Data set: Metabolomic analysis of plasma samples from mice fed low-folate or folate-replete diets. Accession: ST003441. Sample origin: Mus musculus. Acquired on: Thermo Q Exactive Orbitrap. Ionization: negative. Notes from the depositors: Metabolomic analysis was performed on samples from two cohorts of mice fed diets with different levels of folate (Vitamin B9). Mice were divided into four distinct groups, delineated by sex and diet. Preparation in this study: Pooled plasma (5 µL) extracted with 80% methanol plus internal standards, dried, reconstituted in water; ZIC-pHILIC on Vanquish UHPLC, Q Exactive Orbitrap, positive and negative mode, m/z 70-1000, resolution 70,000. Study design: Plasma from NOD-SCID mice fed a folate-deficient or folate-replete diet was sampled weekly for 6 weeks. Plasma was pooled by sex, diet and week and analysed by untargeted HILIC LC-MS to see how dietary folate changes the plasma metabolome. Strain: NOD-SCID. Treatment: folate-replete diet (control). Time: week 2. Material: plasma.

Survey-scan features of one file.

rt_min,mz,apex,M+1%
2.51,161.002,3.4e4,-
2.52,227.998,1.0e5,-
2.52,167.083,8.1e4,-
2.52,125.061,5.1e4,-
2.52,147.046,4.4e4,-
2.56,74.025,1.2e5,-
2.56,130.088,1.1e5,-
2.56,93.019,6.0e4,-
2.58,74.991,1.5e5,-
2.58,171.013,1.4e5,-
2.58,92.022,7.5e4,-
2.58,93.002,5.8e4,-
2.58,201.077,5.4e4,-
2.58,180.034,4.9e4,-
2.58,182.965,3.8e4,-
2.60,165.056,2.4e5,-
2.60,94.983,5.7e4,-
2.60,149.010,5.4e4,-
2.60,217.996,3.6e4,-
2.60,860.609,3.3e4,-
2.62,150.056,3.6e4,-
2.64,236.106,1.1e5,-
2.64,212.003,5.6e4,-
2.64,402.103,3.8e4,-
2.64,281.242,3.4e4,-
2.66,202.019,1.8e5,-
2.66,187.062,1.1e5,-
2.66,243.180,4.3e4,-
2.66,205.109,4.2e4,-
2.66,328.237,3.6e4,-
2.68,249.023,4.4e5,12
2.68,158.083,4.1e5,-
2.68,253.018,2.1e5,-
2.68,167.837,5.1e4,-
2.68,98.398,4.4e4,-
2.68,124.052,4.0e4,-
2.68,83.025,3.9e4,-
2.68,616.474,3.6e4,-
2.70,203.083,9.5e4,-
2.70,248.006,7.6e4,-
2.70,148.041,6.7e4,-
2.70,99.009,3.9e4,-
2.72,203.076,1.3e5,-
2.72,173.082,5.3e4,-
2.74,98.025,1.8e5,-
2.74,181.992,1.0e5,-
2.74,107.050,3.7e4,-
2.76,233.094,4.3e4,-
2.78,173.987,2.1e5,-
2.78,366.033,1.0e5,-
2.78,169.834,5.6e4,-
2.78,194.943,4.1e4,-
2.80,194.906,1.5e5,-
2.80,125.900,1.5e5,-
2.80,780.560,3.8e4,-
2.82,159.086,3.9e4,-
2.82,127.052,3.5e4,-
2.84,112.041,2.0e5,-
2.84,220.066,6.1e4,-
2.84,226.019,4.7e4,-
2.86,143.035,3.3e5,-
2.86,94.983,5.2e4,-
2.88,183.078,5.4e4,-
2.88,226.120,4.7e4,-
2.88,204.982,3.7e4,-
2.90,241.120,1.0e5,-
2.90,376.038,5.8e4,-
2.92,178.966,6.8e4,-
2.92,215.998,4.0e4,-
2.94,194.050,8.1e4,-
2.94,491.339,4.6e4,-
2.96,156.067,1.2e5,-
2.98,233.104,9.5e4,-
2.98,263.104,4.1e4,-
2.98,400.199,3.7e4,-
3.00,98.949,1.0e5,-
3.00,241.084,9.1e4,-
3.00,249.089,8.3e4,-
3.00,133.087,7.8e4,-
3.00,121.077,6.9e4,-
3.00,341.125,6.3e4,-
3.00,142.051,5.9e4,-
3.00,619.554,5.8e4,-
3.00,429.178,5.6e4,-
3.00,273.092,5.2e4,-
3.00,328.123,5.2e4,-
3.00,295.141,4.0e4,-
3.02,244.029,1.6e5,-
3.02,188.093,1.3e5,-
3.02,301.112,1.2e5,-
3.02,277.060,4.4e4,-
3.02,462.247,4.2e4,-
3.02,337.203,3.6e4,-
3.02,244.164,3.5e4,-
3.04,121.041,1.1e5,-
3.04,337.040,1.0e5,-
3.04,134.061,7.0e4,-
3.04,281.151,4.9e4,-
3.06,188.036,2.7e5,-
3.06,342.114,5.7e4,-
3.06,224.093,4.8e4,-
3.06,814.408,4.3e4,-
3.08,201.114,2.0e5,12
3.08,279.124,4.9e4,-
3.10,144.046,2.2e5,-
3.12,113.025,6.0e4,-
3.12,192.982,4.4e4,-
3.12,198.069,4.4e4,-
3.12,148.044,4.2e4,-
3.12,189.078,4.2e4,-
3.14,283.156,1.0e5,-
3.14,149.028,4.9e4,-
3.14,254.149,4.0e4,-
3.16,156.997,8.2e4,-
3.16,619.303,7.9e4,-
3.16,260.151,6.4e4,-
3.16,130.067,4.2e4,-
3.18,138.020,2.2e5,-
3.18,632.330,1.5e5,-
3.18,263.060,1.4e5,14
3.18,319.141,8.6e4,-
3.18,246.008,4.5e4,-
3.18,234.081,4.1e4,-
3.20,124.041,6.5e4,-
3.20,99.045,5.4e4,-
3.20,419.059,4.6e4,-
3.22,321.148,1.6e5,-
3.24,151.052,1.4e5,-
3.24,259.046,1.2e5,-
3.24,153.067,4.3e4,-
3.24,218.046,4.1e4,-
3.26,125.900,1.6e5,-
3.26,169.051,5.4e4,-
3.26,633.333,5.0e4,-
3.26,203.870,3.6e4,-
3.28,253.145,2.1e5,-
3.28,265.120,4.2e4,-
3.30,188.072,1.3e5,-
3.30,367.162,1.0e5,-
3.30,186.078,6.5e4,-
3.30,229.039,3.6e4,-
3.32,227.104,8.5e4,-
3.34,176.039,4.2e5,6
3.34,113.036,5.8e4,-
3.34,251.114,4.7e4,-
3.36,99.009,1.2e5,-
3.36,101.025,1.1e5,-
3.36,204.982,9.8e4,-
3.38,131.035,5.8e4,-
3.39,188.003,4.7e4,-
3.39,126.056,4.6e4,-
3.39,277.120,4.3e4,-
3.43,144.067,1.5e5,-
3.43,376.017,1.3e5,-
3.43,233.013,3.5e4,-
3.45,188.057,6.0e4,-
3.47,261.088,8.3e4,-
3.49,231.078,8.2e4,-
3.49,281.140,7.5e4,-
3.49,174.056,6.4e4,-
3.49,96.960,4.9e4,-
3.51,401.158,1.9e5,-
3.51,158.119,1.1e5,-
3.53,139.077,8.2e4,-
3.55,183.067,4.6e5,10
3.55,284.090,4.7e4,-
3.55,341.065,4.3e4,-
3.55,251.104,4.2e4,-
3.57,343.163,2.5e5,17
3.57,145.051,6.7e4,-
3.57,210.089,5.8e4,-
3.57,104.072,5.2e4,-
3.57,168.031,3.9e4,-
3.57,326.108,3.7e4,-
3.59,291.092,7.4e4,-
3.59,186.057,5.7e4,-
3.61,111.020,4.2e5,5
3.61,387.070,1.6e5,-
3.61,237.092,7.4e4,-
3.61,130.932,4.5e4,-
3.61,282.984,3.9e4,-
3.61,263.045,3.6e4,-
3.61,386.062,3.5e4,-
3.63,193.062,1.1e5,-
3.63,255.089,1.1e5,-
3.65,180.034,3.0e5,-
3.65,227.068,6.8e4,-
3.67,297.146,4.8e4,-
3.67,243.135,4.7e4,-
3.67,82.030,3.9e4,-
3.69,137.036,1.8e5,-
3.69,275.097,9.5e4,-
3.69,264.001,8.3e4,-
3.69,225.150,4.2e4,-
3.71,85.030,1.7e5,-
3.71,173.046,1.0e5,-
3.71,276.932,8.7e4,-
3.71,161.082,3.6e4,-
3.73,147.067,2.3e5,-
3.75,177.023,1.6e5,-
